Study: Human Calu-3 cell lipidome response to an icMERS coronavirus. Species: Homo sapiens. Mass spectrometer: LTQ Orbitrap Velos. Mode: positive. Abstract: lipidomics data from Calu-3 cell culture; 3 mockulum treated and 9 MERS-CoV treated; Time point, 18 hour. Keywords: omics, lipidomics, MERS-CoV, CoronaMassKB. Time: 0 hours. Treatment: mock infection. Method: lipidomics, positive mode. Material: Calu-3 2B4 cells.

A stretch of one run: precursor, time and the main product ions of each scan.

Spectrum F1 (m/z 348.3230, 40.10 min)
330.258:100 331.157:30 263.237:19 288.180:19 185.829:11 266.075:9 287.096:9 138.051:8 119.020:8 216.259:8 109.133:7 298.341:7 151.078:7 285.943:6 141.040:6 312.358:6 274.256:6 263.932:6

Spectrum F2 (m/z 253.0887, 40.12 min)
235.149:100 195.003:68 211.032:47 192.991:32 58.992:25 196.116:17 217.215:15 138.124:12 168.993:10 225.265:8 179.188:7 151.041:7 155.038:7 236.223:6 177.090:6 124.984:5 210.219:4 194.093:4

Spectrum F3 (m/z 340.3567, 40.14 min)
284.259:100 322.263:19 280.223:12 323.386:10 281.333:4 167.019:3 267.203:3 269.239:3 285.267:2 313.229:2 258.170:2

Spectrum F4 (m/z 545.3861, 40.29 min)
527.336:100 528.309:29 502.494:17 487.184:15 485.479:12 501.673:9 510.253:9 517.504:9 534.534:7 463.777:7 471.402:6 405.395:6 509.063:5 503.350:5 378.422:5 482.281:5 199.144:5 488.143:4

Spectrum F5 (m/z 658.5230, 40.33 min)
546.406:100 475.428:40 641.610:11 630.660:9 640.506:6 138.055:5 600.475:4 363.320:3 459.435:3 599.634:3

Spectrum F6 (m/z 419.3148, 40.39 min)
275.063:100 127.012:49 148.925:32 293.110:20 85.039:15 71.101:7 401.410:4 261.038:3 289.110:3

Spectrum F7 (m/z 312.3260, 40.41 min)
294.218:100 295.254:36 238.228:29 230.166:23 252.261:20 239.074:18 267.937:15 284.156:13 277.253:13 270.329:11 245.264:10 266.203:9 194.095:9 278.214:9 154.189:8 195.178:8 139.072:7 164.162:7

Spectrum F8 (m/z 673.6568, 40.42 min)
348.324:100 184.073:58 529.362:13 128.954:10 556.385:7 104.107:6 438.675:5 609.527:5 138.060:5 667.995:5 396.424:5 634.506:4 206.034:4 159.075:4 665.686:4 392.392:4 120.957:4 400.460:4

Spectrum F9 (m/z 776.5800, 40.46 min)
184.019:100 758.684:42 591.680:18 577.664:8 614.637:5 635.685:2

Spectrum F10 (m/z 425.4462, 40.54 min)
407.335:100 100.092:37 365.365:34 408.476:21 389.338:17 366.348:11 367.292:10 341.147:10 369.375:9 363.436:9 347.372:7 379.420:7 351.264:7 383.410:7 295.015:6 382.382:6 393.320:6 201.098:5

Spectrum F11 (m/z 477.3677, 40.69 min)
459.430:100 460.423:48 419.341:20 441.225:16 417.313:12 421.657:11 431.417:9 433.868:7 403.284:6 368.858:5 442.427:5 447.716:5 446.484:4 392.056:4 418.470:4 337.218:4 458.806:4 435.404:4

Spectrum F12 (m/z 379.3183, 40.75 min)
361.392:100 343.359:18 305.261:14 319.216:11 179.158:11 362.309:10 123.048:9 109.142:9 95.081:8 183.104:8 321.175:7 193.229:6 126.977:6 265.243:6 139.164:6 317.249:6 137.111:5 295.299:5

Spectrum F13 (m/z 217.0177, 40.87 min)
217.018:100 155.071:25 173.081:15 111.044:6 114.091:4 199.097:3 157.097:3 177.009:2 101.060:1 175.112:1 187.004:1 174.971:1 138.992:1 115.050:1 127.076:1 189.093:1 158.013:1 129.054:1

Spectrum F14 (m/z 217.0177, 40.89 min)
157.114:100 173.127:46 199.202:29 155.082:25 114.096:15 115.088:10 176.068:8 181.169:4 175.068:4 159.133:3 158.206:2

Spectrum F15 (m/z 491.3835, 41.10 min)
473.483:100 474.476:16 433.445:13 455.412:12 417.350:7 279.305:6 449.546:6 482.920:4 446.451:4 221.196:3 461.474:3 125.100:3 409.088:3 389.381:3 123.046:3 329.212:3 227.232:3 151.131:3

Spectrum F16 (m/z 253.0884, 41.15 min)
235.167:100 195.036:89 211.091:66 192.971:37 59.080:31 217.265:18 196.163:15 169.107:14 236.279:12 207.250:11 179.135:8 123.097:7 234.282:7 189.154:6 111.135:4 71.034:4 176.953:4 209.214:4

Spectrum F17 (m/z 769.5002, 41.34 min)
459.346:100 431.279:86 751.795:12 311.298:8 339.420:7 361.361:4 460.370:4 710.786:4 333.361:3 751.061:3

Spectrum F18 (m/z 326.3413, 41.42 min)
308.191:100 251.087:46 266.195:20 298.315:19 290.232:17 267.127:16 284.216:13 123.030:10 214.236:8 240.869:8 309.151:7 175.044:6 285.041:6 87.983:6 71.104:6 194.140:5 238.265:5 265.282:5

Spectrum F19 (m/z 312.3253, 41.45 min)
294.261:100 295.211:41 164.021:16 238.197:10 259.251:9 83.100:9 127.127:8 277.283:8 162.940:8 284.258:7 185.110:7 252.082:7 220.137:6 169.038:6 210.087:6 256.070:6 109.068:5 208.087:5

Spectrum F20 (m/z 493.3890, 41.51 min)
475.437:100 433.378:21 476.410:12 271.308:12 457.474:10 435.297:9 270.161:8 437.382:7 458.430:7 415.481:7 377.312:6 451.421:6 405.468:5 347.385:5 452.216:5 484.350:5 233.205:4 432.459:4

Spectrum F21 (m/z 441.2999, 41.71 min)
423.474:100 315.156:82 424.375:50 381.431:27 383.320:17 283.303:16 385.355:15 405.448:13 367.250:12 213.179:11 128.898:11 329.285:9 313.292:9 311.267:9 397.318:9 379.199:8 137.083:8 412.483:7

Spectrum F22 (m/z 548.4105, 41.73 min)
530.461:100 394.457:37 531.454:12

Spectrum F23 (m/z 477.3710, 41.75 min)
459.373:100 460.369:43 419.144:14 435.341:10 441.397:8 421.376:8 420.332:8 431.441:8 418.270:7 433.409:7 392.889:6 442.524:6 377.402:5 417.189:5 291.352:5 434.376:4 231.178:4 396.147:4

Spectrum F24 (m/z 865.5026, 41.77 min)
509.301:100 463.291:51 510.292:17 464.329:6 847.773:6 527.295:6 481.253:3

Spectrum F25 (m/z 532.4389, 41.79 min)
433.293:100 514.506:89 515.552:65 473.493:31 472.464:25 447.087:18 496.327:14 451.238:13 491.289:12 510.010:12 474.498:11 517.514:10 378.456:10 383.465:10 373.956:10 475.536:9 490.249:9 444.467:8

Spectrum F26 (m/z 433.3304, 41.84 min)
141.052:100 275.065:96 289.126:91 127.035:91 85.047:65 293.147:59 307.192:54 99.037:28 148.944:24 167.005:6 415.437:5 288.050:4 83.095:3 292.356:2

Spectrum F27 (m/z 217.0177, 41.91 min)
157.071:100 199.129:77 173.067:66 155.149:24 176.026:18 111.065:13 175.146:12 194.109:12 161.194:9 158.032:8 172.098:8 171.090:6 147.000:6 115.043:6 103.066:5 114.115:5 121.101:5 122.037:4

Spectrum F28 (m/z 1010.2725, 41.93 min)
636.301:100 654.224:50 340.054:15 865.693:5 608.376:3 993.436:3 867.672:2 992.770:2 925.446:2

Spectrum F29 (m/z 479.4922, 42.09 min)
140.087:100 461.436:59 434.475:44 462.526:18 443.472:8 433.390:8 141.060:6 435.518:5 463.533:4 421.829:4 421.202:3 417.387:3 353.399:3 406.437:3 437.302:3 363.363:3 420.415:2 403.428:2

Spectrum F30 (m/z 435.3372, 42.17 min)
417.423:100 141.012:77 290.180:76 291.241:75 127.086:71 142.068:65 85.118:65 276.211:49 128.000:43 277.142:38 289.155:34 377.397:32 308.221:26 294.192:26 309.198:26 418.429:23 86.016:23 275.197:22

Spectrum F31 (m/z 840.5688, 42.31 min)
822.679:100 806.692:51 655.755:27 437.335:19 511.315:17 804.730:16 806.063:12 438.381:12 463.329:10 510.398:9 184.053:9 485.389:8 755.113:7 766.614:7 823.560:7 814.796:6 755.931:6 781.692:5

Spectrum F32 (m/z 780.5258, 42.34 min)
639.612:100 762.525:81 721.784:36 304.257:33 183.995:27 721.092:23 695.331:21 650.535:18 597.579:15 746.765:13 477.482:12 339.319:10 540.366:9 763.716:8 682.443:8 581.478:7 455.351:7 719.436:7

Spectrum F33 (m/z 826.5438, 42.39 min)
184.073:100 222.014:33 605.551:13 627.533:13 738.408:9 167.980:8 341.303:7 808.494:6 124.037:4 436.313:4 645.900:4 251.766:4 219.809:4 215.823:3 134.049:3 502.357:3 123.937:3 357.821:3

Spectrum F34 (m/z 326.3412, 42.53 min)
251.078:100 284.282:50 309.281:35 266.164:24 133.082:20 307.788:18 267.180:17 242.186:14 248.283:14 290.769:13 245.087:12 123.025:12 280.068:10 265.052:10 195.112:10 127.036:8 161.147:8 200.134:8

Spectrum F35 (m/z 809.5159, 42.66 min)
184.073:100 185.077:11 797.934:5 518.957:4 158.810:4 570.645:4 273.943:4 273.740:4 682.113:4 331.129:4 239.282:3 671.981:3 230.064:3 145.078:3 486.956:3 175.148:3

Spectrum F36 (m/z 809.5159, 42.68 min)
624.749:100 791.720:95 184.058:34 623.703:32 735.522:32 774.514:27 792.533:26 750.662:24 751.716:24 749.628:23 549.645:20 724.592:19 711.870:17 693.644:15 481.586:12 479.260:10 801.434:10 627.883:10

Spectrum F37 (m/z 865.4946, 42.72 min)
865.496:100 509.204:24 463.220:11 527.215:9 481.230:8 176.993:2 373.211:1 124.938:1 537.259:1 583.239:1 198.975:1

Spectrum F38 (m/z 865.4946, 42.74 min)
509.279:100 463.272:46 510.271:14 464.327:7 847.576:6 527.311:3

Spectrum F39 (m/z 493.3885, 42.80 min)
475.421:100 476.391:44 433.391:31 457.509:21 409.384:14 435.388:13 411.362:11 349.266:10 419.303:9 447.357:8 437.423:8 321.236:8 391.449:8 405.759:8 451.465:8 482.268:8 465.778:8 379.334:7

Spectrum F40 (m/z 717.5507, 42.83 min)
183.960:100 699.508:21 700.663:9 341.143:7 657.807:7 659.285:3 681.562:3 633.043:3 682.476:2 640.145:2 643.559:2 576.534:2

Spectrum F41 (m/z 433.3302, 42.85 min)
275.057:100 289.081:89 141.058:80 127.043:70 85.043:45 307.189:33 293.226:32 148.948:26 99.038:23 415.452:4 167.037:3

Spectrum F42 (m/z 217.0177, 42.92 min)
157.190:100 173.092:55 155.027:39 199.113:39 157.972:14 175.992:14 175.074:11 114.120:9 114.966:5 128.837:3 198.224:3 180.996:3 82.998:3 95.102:2

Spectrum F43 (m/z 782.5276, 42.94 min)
723.571:100 764.578:28 641.664:26 599.710:23 184.042:16 597.632:11 724.664:5 479.475:5 765.812:5 697.396:4 746.692:3 401.341:3 375.269:3 542.464:3 482.685:2 639.377:2 516.361:2 577.725:2

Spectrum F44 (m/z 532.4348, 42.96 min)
515.414:100 514.400:79 433.365:77 473.378:19 446.964:14 524.065:13 391.392:12 510.187:9 497.482:9 469.531:8 450.984:8 382.927:7 475.455:7 444.274:7 457.154:7 305.224:7 289.201:6 468.437:5

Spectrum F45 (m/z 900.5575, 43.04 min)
842.498:100 706.915:48 815.478:34 184.075:31 824.462:27 132.019:18 490.141:17 110.846:16 708.131:16 133.060:16 362.773:14

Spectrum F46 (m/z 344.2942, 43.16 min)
327.132:100 254.296:94 329.389:93 326.080:21 176.120:15 331.113:15 222.877:14 241.274:11 341.225:11 283.282:10 263.050:10 100.061:10 260.799:9 166.105:8 299.273:8 106.111:8 249.197:7 270.217:6

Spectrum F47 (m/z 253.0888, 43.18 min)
235.205:100 195.060:71 211.041:60 193.035:30 196.204:14 236.167:11 225.209:11 138.150:10 177.065:7 151.051:7 180.800:5 179.172:5 139.117:4 175.076:4 134.974:4 178.155:4 123.161:3 221.251:3

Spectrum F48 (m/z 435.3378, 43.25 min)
417.376:100 276.191:51 141.061:51 277.236:46 291.154:42 142.166:37 377.368:36 275.146:27 127.070:26 290.199:26 85.046:21 128.070:21 86.019:19 289.186:17 149.039:16 309.233:15 418.448:15 322.963:14

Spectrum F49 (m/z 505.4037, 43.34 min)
487.499:100 445.449:15 496.865:15 488.427:11 407.391:10 469.561:10 459.392:8 417.429:8 446.792:7 387.347:7 447.533:7 405.274:6 265.242:5 375.288:4 371.109:4 410.269:4 379.350:4 349.278:3

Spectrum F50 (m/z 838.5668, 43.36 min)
653.658:100 820.824:50 406.434:38 753.305:30 791.944:28 779.487:25 778.509:23 821.718:20 780.566:14 794.179:13 795.600:13 760.734:12 756.654:12 682.300:10 689.648:10 631.740:9 573.367:9 751.808:9

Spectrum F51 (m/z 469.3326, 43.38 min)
329.152:100 451.356:50 452.496:24 409.239:19 330.153:12 171.086:8 427.494:6 405.850:4 423.500:4 411.307:4 384.150:4 297.170:4 385.059:4 381.208:4 433.518:4 396.738:3 417.827:3 343.149:3

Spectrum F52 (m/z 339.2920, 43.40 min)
321.284:100 265.200:85 247.263:60 95.074:32 135.022:25 97.031:22 149.060:21 322.258:20 83.082:19 123.112:17 121.017:15 209.135:15 137.123:13 206.899:13 109.064:13 111.077:12 279.185:12 139.044:10

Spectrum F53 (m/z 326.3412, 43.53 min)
308.281:100 309.335:75 251.072:32 265.733:23 253.273:19 267.232:16 271.212:12 272.275:11 125.114:10 177.138:9 273.245:8 224.176:8 248.202:7 250.107:7 141.187:7 195.150:6 296.281:6 318.339:6

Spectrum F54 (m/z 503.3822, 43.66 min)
485.302:100 486.360:88 443.119:34 445.314:32 427.290:18 371.352:15 358.386:13 281.018:13 494.444:13 447.675:11 421.245:10 459.245:9 176.999:9 460.441:8 153.116:8 234.218:8 467.829:8 233.131:8

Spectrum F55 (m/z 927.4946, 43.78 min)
286.922:100 663.526:11 842.571:9 671.366:6 909.670:4 765.506:3 287.976:2

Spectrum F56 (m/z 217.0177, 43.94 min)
157.078:100 173.117:42 199.021:33 158.113:11 121.065:7 115.041:6 176.033:5 175.096:4 200.166:4 161.081:3 147.142:3 189.200:2 114.150:2

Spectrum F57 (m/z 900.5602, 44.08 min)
882.877:100 840.563:94 706.991:84 697.673:71 842.472:70 467.432:66 841.563:60 715.794:54 818.557:40 627.694:34 468.377:32 826.614:31 858.916:27 455.366:26 623.521:25 803.639:24 782.681:24 805.763:24

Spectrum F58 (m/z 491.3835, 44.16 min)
473.529:100 431.473:31 433.389:27 474.445:24 482.771:18 454.940:18 449.446:12 455.702:10 154.973:10 270.259:8 417.483:8 239.248:7 409.057:7 464.705:6 459.337:6 447.443:5 452.763:5 177.133:5

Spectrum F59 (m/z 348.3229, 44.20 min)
330.354:100 340.177:92 331.148:38 288.296:22 81.021:22 223.127:20 267.041:17 277.727:17 217.065:15 197.122:11 290.308:11 292.171:11 206.155:10 230.134:9 187.033:7 139.124:7 312.278:7 262.277:7

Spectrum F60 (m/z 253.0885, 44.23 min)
235.192:100 211.055:88 195.024:72 193.054:44 196.240:26 59.060:24 236.239:15 138.183:10 169.063:10 179.175:10 207.223:10 197.207:9 140.817:6 181.101:6 135.083:6 137.110:5 234.161:4 175.142:4
